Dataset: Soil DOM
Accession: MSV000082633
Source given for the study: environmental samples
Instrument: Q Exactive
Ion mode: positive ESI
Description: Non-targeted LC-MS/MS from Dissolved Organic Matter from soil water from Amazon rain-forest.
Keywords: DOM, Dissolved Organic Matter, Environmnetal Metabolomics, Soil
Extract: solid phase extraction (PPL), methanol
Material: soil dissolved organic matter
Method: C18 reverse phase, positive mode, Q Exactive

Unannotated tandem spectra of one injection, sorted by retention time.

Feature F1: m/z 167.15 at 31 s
abundant (50-100%) | 84.959, 167.154
less abundant (10-50%) | 102.970, 120.980
low abundance (0-10%) | 143.996, 125.986, 138.991, 139.122

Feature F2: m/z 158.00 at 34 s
abundant (50-100%) | 125.002, 106.991
less abundant (10-50%) | 97.007, 78.997, 111.968
low abundance (0-10%) | 129.978, 88.952, 158.002, 130.007, 148.018, 139.962, 134.972, 120.023, 116.961

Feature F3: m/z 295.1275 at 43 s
abundant (50-100%) | 295.128
less abundant (10-50%) | 277.117
low abundance (0-10%) | 277.079, 263.102, 126.055, 123.079, 231.114, 235.106, 250.071, 277.153, 259.106, 249.123, 218.102, 182.080, 233.128, 189.053, 100.075, 233.093

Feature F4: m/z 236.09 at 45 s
abundant (50-100%) | 236.091
less abundant (10-50%) | 159.065, 126.054, 138.054
low abundance (0-10%) | 218.080, 87.044, 190.085, 84.044, 168.065, 144.065, 192.101, 131.070, 218.117, 218.100, 75.044, 186.075, 98.060, 176.069

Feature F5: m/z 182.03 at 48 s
abundant (50-100%) | 159.012
less abundant (10-50%) | 116.966, 130.981
low abundance (0-10%) | 168.894, 144.997, 153.907, 156.997, 164.070, 80.945, 131.953, 182.027, 136.075, 149.940, 154.982, 123.945, 175.007, 150.054, 105.934

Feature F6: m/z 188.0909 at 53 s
abundant (50-100%) | 128.070, 84.044, 126.054, 111.044, 188.090
less abundant (10-50%) | 114.055, 170.080, 110.060, 83.049, 142.122, 142.086, 170.117, 86.060, 128.106, 146.081, 152.070, 96.044, 100.075

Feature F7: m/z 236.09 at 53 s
abundant (50-100%) | 236.090
less abundant (10-50%) | 126.054, 159.065, 138.054
low abundance (0-10%) | 84.044, 218.080, 144.065, 190.085, 168.065, 186.075, 204.086, 218.101, 98.060, 111.044, 192.100, 99.044, 158.080, 140.070

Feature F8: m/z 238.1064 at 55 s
abundant (50-100%) | 238.106
less abundant (10-50%) | 220.096
low abundance (0-10%) | 192.101, 220.060, 138.054, 178.085, 192.064, 206.080, 194.080, 179.068, 176.071, 148.075, 152.070, 150.054, 101.059, 136.075, 178.049, 176.106

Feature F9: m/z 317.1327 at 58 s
abundant (50-100%) | 104.070, 154.049, 124.039
less abundant (10-50%) | 86.060, 146.080, 299.122, 128.070, 111.044, 300.071, 258.095, 84.044, 110.060, 213.087, 299.070, 112.039, 142.049, 193.049, 136.039

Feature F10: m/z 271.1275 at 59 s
abundant (50-100%) | 271.128
low abundance (0-10%) | 253.117, 225.122, 165.054, 211.107, 207.027, 207.063, 135.043, 193.049, 128.070, 179.033, 151.038, 126.054, 169.097, 149.059, 235.060, 254.102, 137.059

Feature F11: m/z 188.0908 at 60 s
abundant (50-100%) | 128.070, 126.054, 84.044, 111.044
less abundant (10-50%) | 170.080, 188.090, 110.060, 86.060, 83.049, 146.081, 100.075, 114.054, 142.086, 170.117, 152.070, 152.106, 156.065
low abundance (0-10%) | 129.054

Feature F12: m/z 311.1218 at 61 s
abundant (50-100%) | 311.123
less abundant (10-50%) | 293.112, 275.101
low abundance (0-10%) | 177.066, 293.070, 231.112, 293.148, 265.118, 247.059, 247.106, 293.029, 140.070, 249.123, 203.069, 229.049, 191.069, 294.097, 265.071

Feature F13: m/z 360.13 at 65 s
abundant (50-100%) | 325.054, 325.091, 307.080, 343.065, 100.112, 307.043
less abundant (10-50%) | 279.049, 297.058, 279.083, 343.102, 261.075, 233.044, 233.080, 297.097, 251.054, 261.038, 205.049, 189.054

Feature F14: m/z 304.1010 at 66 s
abundant (50-100%) | 269.064, 287.074, 223.060
less abundant (10-50%) | 251.054, 241.070, 269.101, 251.090, 177.054, 195.064, 205.048, 179.069, 181.048, 209.044, 227.054, 149.059, 287.110, 233.080, 177.090

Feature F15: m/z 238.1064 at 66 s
abundant (50-100%) | 238.107
less abundant (10-50%) | 179.069, 220.096, 119.049, 192.101
low abundance (0-10%) | 220.060, 206.079, 178.085, 192.064, 138.054, 91.054, 107.085, 174.090, 220.133, 178.049, 152.070, 101.059, 194.080

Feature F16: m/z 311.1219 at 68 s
abundant (50-100%) | 311.122
less abundant (10-50%) | 293.112, 275.101
low abundance (0-10%) | 293.062, 177.065, 231.112, 279.097, 205.049, 219.064, 275.055, 249.123, 247.106, 265.116, 247.057, 293.147, 140.070, 233.043, 294.095

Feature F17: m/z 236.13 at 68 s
abundant (50-100%) | 236.127
less abundant (10-50%) | 159.065, 218.079
low abundance (0-10%) | 190.085, 218.116, 192.101, 192.063, 176.070, 218.045, 208.097, 117.054, 201.074, 150.090, 208.060, 190.121, 183.101, 99.044, 164.070

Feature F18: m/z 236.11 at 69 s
abundant (50-100%) | 159.065
less abundant (10-50%) | 218.079, 190.085, 218.116
low abundance (0-10%) | 192.100, 176.069, 192.065, 117.054, 201.075, 176.106, 218.045, 150.091, 164.070, 111.043, 148.075, 174.090, 190.122, 136.075

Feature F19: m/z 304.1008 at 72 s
abundant (50-100%) | 269.064, 287.074, 241.070, 251.054, 223.059
less abundant (10-50%) | 269.100, 251.091, 205.049, 195.064, 223.095, 179.069, 149.059, 287.111, 205.085, 100.112, 181.049, 153.054, 209.043

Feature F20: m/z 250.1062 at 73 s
abundant (50-100%) | 250.106
low abundance (0-10%) | 232.096, 126.054, 111.044, 204.100, 232.057, 232.116, 206.116, 204.065, 84.044, 190.086, 140.070, 138.054, 208.955, 168.065, 172.096, 113.060, 200.091

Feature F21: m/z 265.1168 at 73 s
abundant (50-100%) | 265.118
less abundant (10-50%) | 247.107
low abundance (0-10%) | 247.074, 182.902, 229.097, 126.054, 219.112, 188.091, 170.081, 219.064, 205.097, 247.143, 203.118, 237.086, 100.111, 221.091, 163.075, 128.070

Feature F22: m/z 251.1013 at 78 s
abundant (50-100%) | 251.102
less abundant (10-50%) | 233.092
low abundance (0-10%) | 205.097, 215.080, 233.128, 205.047, 233.018, 152.070, 223.107, 206.080, 161.059, 189.101, 177.054, 191.081, 149.060, 188.070, 135.080, 145.064

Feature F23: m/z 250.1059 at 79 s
abundant (50-100%) | 250.106
less abundant (10-50%) | 232.095
low abundance (0-10%) | 204.101, 111.044, 208.954, 126.054, 204.065, 190.085, 141.054, 215.091, 232.115, 168.065, 226.923, 138.055, 99.043, 84.044, 232.134, 172.096

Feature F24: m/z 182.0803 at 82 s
abundant (50-100%) | 182.080, 164.070
less abundant (10-50%) | 136.075, 150.054, 139.981, 154.086, 116.966, 122.059
low abundance (0-10%) | 140.071, 164.106, 136.111, 112.075, 164.033, 154.049, 122.095, 112.966, 165.054, 108.080

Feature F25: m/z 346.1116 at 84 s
abundant (50-100%) | 311.074, 293.064
less abundant (10-50%) | 265.070, 329.085, 283.079, 247.059, 311.110, 100.112, 219.064, 293.100, 311.037, 265.106, 251.054, 237.075, 205.048, 329.049, 99.043, 207.064

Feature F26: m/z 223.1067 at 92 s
abundant (50-100%) | 223.107, 205.097
less abundant (10-50%) | 177.102, 179.081
low abundance (0-10%) | 205.060, 178.085, 177.053, 163.038, 149.059, 206.080, 163.086, 163.074, 206.043, 135.079, 177.089, 177.066, 121.064, 149.070

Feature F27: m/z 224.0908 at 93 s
abundant (50-100%) | 224.091, 206.080
less abundant (10-50%) | 192.064, 178.085, 164.070, 206.115, 182.902, 159.968, 141.958, 113.963, 206.045
low abundance (0-10%) | 196.095, 155.974, 136.075, 162.091, 178.049, 160.075, 150.054

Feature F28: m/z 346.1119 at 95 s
abundant (50-100%) | 311.074, 293.064
less abundant (10-50%) | 265.069, 329.085, 311.112, 293.100, 283.080, 247.058, 251.054, 219.064, 237.076, 205.048, 329.122, 233.044, 297.059, 177.054, 265.106, 265.033

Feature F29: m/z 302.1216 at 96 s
abundant (50-100%) | 267.084, 285.096, 249.075, 267.052
less abundant (10-50%) | 221.080, 239.091, 179.070, 285.059, 203.069, 193.049, 221.043, 239.054, 175.075, 207.065, 137.059, 151.075, 284.151, 267.121

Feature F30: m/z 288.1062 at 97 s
abundant (50-100%) | 253.069, 271.080, 207.064
less abundant (10-50%) | 225.074, 253.106, 271.116, 235.060, 235.096, 179.070, 193.048, 189.054, 165.054, 207.100, 270.097, 253.033
low abundance (0-10%) | 189.090, 217.086, 147.080

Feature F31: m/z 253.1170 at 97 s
abundant (50-100%) | 253.118
less abundant (10-50%) | 235.107
low abundance (0-10%) | 207.113, 221.092, 207.064, 236.091, 189.053, 165.054, 193.097, 235.058, 193.049, 161.059, 208.060, 207.028, 161.095, 103.039, 179.069, 149.059

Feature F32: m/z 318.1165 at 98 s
abundant (50-100%) | 283.080, 301.090
less abundant (10-50%) | 237.074, 265.069, 255.084, 219.065, 283.044, 265.105, 191.069, 283.115, 177.054, 149.059, 209.080, 255.048, 223.059, 251.054, 269.065, 247.059

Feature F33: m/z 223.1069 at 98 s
abundant (50-100%) | 223.107
less abundant (10-50%) | 205.097
low abundance (0-10%) | 177.053, 177.102, 179.081, 178.085, 205.060, 163.086, 149.059, 206.080, 206.044, 135.044, 163.038, 121.064, 187.087, 120.080, 195.077, 163.074

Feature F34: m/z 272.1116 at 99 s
abundant (50-100%) | 255.084, 237.075
less abundant (10-50%) | 209.080, 254.103, 219.064, 212.091, 226.071, 149.059, 240.084, 191.070, 184.095, 168.065, 219.101, 237.111, 194.080, 254.139, 167.069, 193.085

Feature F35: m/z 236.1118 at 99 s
abundant (50-100%) | 159.065
less abundant (10-50%) | 218.079, 190.084
low abundance (0-10%) | 218.117, 190.049, 218.043, 176.070, 204.065, 208.096, 177.054, 176.106, 190.122, 117.054, 192.101, 183.101, 99.044, 148.075, 191.082

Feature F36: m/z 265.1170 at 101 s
abundant (50-100%) | 265.118
less abundant (10-50%) | 247.107
low abundance (0-10%) | 219.112, 229.097, 247.069, 219.065, 237.122, 191.117, 191.069, 173.107, 174.114, 205.097, 247.144, 149.060, 221.129, 201.102, 159.080, 221.055

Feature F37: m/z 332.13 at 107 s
abundant (50-100%) | 297.095, 297.059, 279.085, 315.069, 315.106
less abundant (10-50%) | 251.090, 251.052, 269.064, 233.080, 279.049, 191.070, 177.054, 205.085, 205.049, 269.100, 219.064, 237.075, 165.054

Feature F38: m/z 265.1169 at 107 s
abundant (50-100%) | 265.118
less abundant (10-50%) | 247.107, 229.097
low abundance (0-10%) | 247.074, 219.114, 247.144, 203.117, 205.098, 201.102, 221.127, 221.055, 247.034, 177.054, 174.115, 248.091, 179.081, 219.063, 220.097

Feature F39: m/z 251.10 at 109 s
abundant (50-100%) | 251.102
less abundant (10-50%) | 233.092
low abundance (0-10%) | 215.082, 233.128, 205.099, 191.081, 219.076, 206.080, 146.060, 163.075, 233.055, 205.047, 233.042, 233.020, 234.074, 192.065, 135.080, 215.119

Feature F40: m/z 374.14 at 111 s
abundant (50-100%) | 339.070, 321.095, 293.064
less abundant (10-50%) | 339.106, 357.080, 321.060, 311.074, 293.099, 275.091, 303.085, 297.059, 265.069, 205.048, 275.053, 325.055, 249.074, 191.069, 251.054

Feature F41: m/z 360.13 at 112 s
abundant (50-100%) | 325.090, 307.079, 343.100, 279.085
less abundant (10-50%) | 325.053, 297.096, 261.074, 191.070, 219.064, 279.048, 307.115, 343.064, 233.080, 289.068, 297.059, 307.042, 325.126, 261.038

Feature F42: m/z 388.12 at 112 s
abundant (50-100%) | 353.085, 335.075
less abundant (10-50%) | 307.079, 371.096, 325.090, 353.122, 275.054, 289.070, 335.111, 289.107, 353.047, 307.042, 335.039, 293.065, 201.053, 217.084, 325.055, 229.048

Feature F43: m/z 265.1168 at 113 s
abundant (50-100%) | 265.118
less abundant (10-50%) | 247.107, 229.097
low abundance (0-10%) | 247.069, 247.143, 219.112, 203.117, 179.081, 219.064, 201.102, 221.127, 233.091, 221.055, 191.069, 221.092, 201.053, 205.046, 159.080

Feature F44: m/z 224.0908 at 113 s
abundant (50-100%) | 224.091, 206.081
less abundant (10-50%) | 178.085, 192.064, 164.070, 206.044, 159.969, 206.117, 124.075, 196.096, 141.958, 160.075, 182.902, 136.075, 113.963
low abundance (0-10%) | 178.049, 178.122, 150.090

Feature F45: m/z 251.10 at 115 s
abundant (50-100%) | 251.102
less abundant (10-50%) | 233.092, 215.081
low abundance (0-10%) | 233.127, 205.099, 191.083, 138.054, 205.048, 146.059, 163.074, 219.076, 206.080, 187.086, 223.107, 233.055, 233.018, 177.054, 207.113

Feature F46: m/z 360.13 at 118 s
abundant (50-100%) | 325.090, 307.080, 325.053, 279.085
less abundant (10-50%) | 343.101, 261.075, 297.095, 219.064, 325.127, 289.069, 297.059, 233.080, 307.116, 247.059, 265.070, 279.049, 191.069, 343.064

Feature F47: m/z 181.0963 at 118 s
abundant (50-100%) | 181.096, 153.101
less abundant (10-50%) | 135.091, 163.086
low abundance (0-10%) | 153.065, 135.080, 107.085, 163.074, 111.968, 121.064, 135.044, 93.070, 91.054, 139.074, 154.049, 153.053, 79.054, 139.086

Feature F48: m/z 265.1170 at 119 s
abundant (50-100%) | 265.118
less abundant (10-50%) | 247.107, 229.097
low abundance (0-10%) | 201.103, 247.068, 247.143, 219.115, 221.128, 233.092, 203.117, 219.061, 205.096, 220.096, 248.092, 159.080, 247.032, 219.028, 221.092

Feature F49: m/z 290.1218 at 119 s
abundant (50-100%) | 255.085, 209.080
less abundant (10-50%) | 273.095, 237.075, 191.069, 195.064, 138.054, 227.090, 163.075, 255.051, 167.070, 237.111, 137.059, 273.059, 213.075, 177.054, 181.085, 151.074

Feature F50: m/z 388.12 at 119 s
abundant (50-100%) | 353.085, 335.074
less abundant (10-50%) | 353.123, 325.089, 307.080, 371.095, 289.070, 321.060, 289.105, 335.111, 353.047, 293.063, 317.064, 205.049, 247.058, 339.069, 311.076, 265.069

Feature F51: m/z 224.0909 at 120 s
abundant (50-100%) | 224.091, 206.080
less abundant (10-50%) | 192.064, 178.085, 164.070, 206.114, 206.044, 178.049, 141.958, 113.963, 196.096, 159.969
low abundance (0-10%) | 136.075, 150.054, 160.075, 182.901, 150.090, 178.122

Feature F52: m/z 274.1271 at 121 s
abundant (50-100%) | 239.090, 257.100, 221.080, 193.085
less abundant (10-50%) | 239.055, 257.066, 179.069, 151.075, 211.095, 167.069, 242.080, 175.074, 256.059, 211.059, 165.090, 153.054, 232.927, 165.054

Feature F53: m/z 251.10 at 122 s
abundant (50-100%) | 251.101
less abundant (10-50%) | 233.092, 233.128, 215.082
low abundance (0-10%) | 205.099, 146.059, 138.054, 191.083, 219.076, 163.075, 206.080, 205.048, 233.055, 191.068, 205.133, 215.117, 209.092, 223.106

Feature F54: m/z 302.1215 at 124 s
abundant (50-100%) | 267.085, 285.095
less abundant (10-50%) | 249.075, 221.080, 239.090, 267.121, 203.070, 207.065, 179.070, 249.111, 285.060, 193.085, 175.075, 225.076, 151.075, 137.059, 221.044, 161.059

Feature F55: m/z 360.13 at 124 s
abundant (50-100%) | 325.090, 307.080, 279.085, 343.101
less abundant (10-50%) | 325.053, 297.095, 261.075, 325.127, 265.069, 219.065, 343.063, 233.079, 279.048, 247.059, 307.116, 191.069, 311.075, 237.075

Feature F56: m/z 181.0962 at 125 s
abundant (50-100%) | 181.096, 153.102
less abundant (10-50%) | 135.091
low abundance (0-10%) | 163.086, 153.065, 135.080, 111.968, 121.064, 93.070, 107.085, 163.074, 136.075, 154.049, 135.043, 108.080, 139.086, 79.054, 153.054

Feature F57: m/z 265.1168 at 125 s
abundant (50-100%) | 265.117
less abundant (10-50%) | 247.107, 229.097
low abundance (0-10%) | 247.143, 233.090, 247.068, 219.115, 205.049, 201.101, 203.117, 219.147, 205.098, 229.133, 248.091, 220.096, 219.064, 177.054, 191.069

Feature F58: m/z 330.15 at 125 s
abundant (50-100%) | 295.080, 313.090
less abundant (10-50%) | 295.116, 249.075, 267.085, 277.069, 277.105, 235.059, 221.080, 313.126, 207.064, 179.069, 231.065, 189.054, 203.069, 161.059, 259.095, 253.070

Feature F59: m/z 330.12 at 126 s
abundant (50-100%) | 295.080, 313.090
less abundant (10-50%) | 295.116, 267.085, 277.069, 249.074, 277.106, 235.059, 207.065, 221.080, 313.126, 189.054, 249.112, 177.090, 295.044, 253.069, 205.085, 175.075

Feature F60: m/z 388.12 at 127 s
abundant (50-100%) | 353.085, 307.079
less abundant (10-50%) | 335.075, 293.064, 371.095, 325.090, 289.068, 335.110, 353.123, 307.117, 261.075, 265.070, 275.054, 339.071, 321.059, 317.063, 335.036, 307.044

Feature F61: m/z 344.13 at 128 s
abundant (50-100%) | 309.095, 309.058, 291.084
less abundant (10-50%) | 327.106, 263.089, 327.070, 281.102, 249.074, 291.049, 245.080, 217.085, 235.096, 281.065, 177.054, 203.069, 263.054, 291.121, 235.060

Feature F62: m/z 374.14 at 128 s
abundant (50-100%) | 339.069, 339.107, 321.096
less abundant (10-50%) | 293.100, 293.064, 321.058, 275.089, 311.074, 357.117, 357.079, 279.049, 233.080, 275.054, 311.111, 233.044, 261.074, 303.084, 325.054

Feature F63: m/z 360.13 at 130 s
abundant (50-100%) | 325.090, 307.080
less abundant (10-50%) | 279.085, 343.101, 325.053, 307.116, 325.127, 265.069, 297.096, 219.065, 251.090, 261.075, 233.080, 297.058, 307.043, 289.069, 289.107, 311.073

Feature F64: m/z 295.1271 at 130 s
abundant (50-100%) | 295.127
less abundant (10-50%) | 277.116, 263.101
low abundance (0-10%) | 277.076, 277.038, 189.054, 217.096, 259.106, 231.064, 161.059, 277.152, 235.059, 231.111, 249.074, 203.069, 152.070, 278.101, 217.048

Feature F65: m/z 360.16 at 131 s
abundant (50-100%) | 325.090, 307.079, 279.085
less abundant (10-50%) | 325.053, 343.101, 297.095, 261.074, 219.064, 325.127, 247.059, 307.116, 265.069, 233.080, 237.075, 251.090, 175.074, 261.110, 279.049

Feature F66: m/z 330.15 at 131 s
abundant (50-100%) | 295.080, 313.090, 295.116
less abundant (10-50%) | 249.075, 267.085, 277.072, 277.102, 221.079, 313.126, 207.064, 235.059, 249.111, 203.069, 189.054, 295.044, 267.121, 231.065, 159.080

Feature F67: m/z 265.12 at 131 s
abundant (50-100%) | 265.117
less abundant (10-50%) | 247.107, 229.097, 247.143
low abundance (0-10%) | 219.062, 219.149, 229.133, 233.091, 247.067, 219.112, 177.054, 205.097, 221.128, 191.069, 159.079, 119.085, 203.117, 147.080

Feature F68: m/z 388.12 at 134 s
abundant (50-100%) | 353.085, 335.074
less abundant (10-50%) | 307.079, 335.112, 353.123, 289.069, 371.095, 325.090, 289.106, 247.059, 293.064, 307.115, 317.065, 191.070, 321.059, 371.134, 261.074, 353.048

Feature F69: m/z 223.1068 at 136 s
abundant (50-100%) | 223.107
less abundant (10-50%) | 205.097, 117.054, 178.085
low abundance (0-10%) | 163.075, 177.053, 206.080, 177.088, 149.059, 191.081, 121.064, 205.133, 135.080, 149.096, 105.070, 163.038, 205.047, 159.080

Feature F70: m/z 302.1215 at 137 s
abundant (50-100%) | 267.085, 285.095, 221.080
less abundant (10-50%) | 249.074, 239.090, 267.121, 249.111, 179.069, 207.064, 193.085, 102.091, 175.075, 285.059, 203.068, 161.059, 177.090, 285.131, 86.096

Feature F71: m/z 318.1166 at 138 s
abundant (50-100%) | 283.080, 301.090
less abundant (10-50%) | 237.075, 255.085, 265.069, 265.106, 283.116, 223.058, 195.064, 191.070, 219.066, 149.059, 241.069, 177.054, 193.085, 209.080, 237.111, 205.049

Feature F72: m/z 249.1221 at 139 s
abundant (50-100%) | 249.122
less abundant (10-50%) | 231.112
low abundance (0-10%) | 231.079, 203.117, 217.061, 203.081, 188.093, 231.027, 161.059, 205.059, 189.065, 221.091, 217.095, 216.088, 203.067, 231.042, 175.074, 205.096

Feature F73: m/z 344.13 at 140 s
abundant (50-100%) | 309.096, 327.107, 291.085
less abundant (10-50%) | 263.091, 309.059, 281.100, 309.132, 245.078, 327.070, 291.121, 291.049, 217.086, 249.075, 235.097, 203.070, 263.055, 221.081, 219.065

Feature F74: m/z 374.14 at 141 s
abundant (50-100%) | 339.106, 339.069, 321.095
less abundant (10-50%) | 293.100, 357.116, 311.073, 321.058, 293.064, 279.047, 233.079, 275.090, 303.084, 325.054, 261.074, 311.111, 357.078, 247.059, 247.095
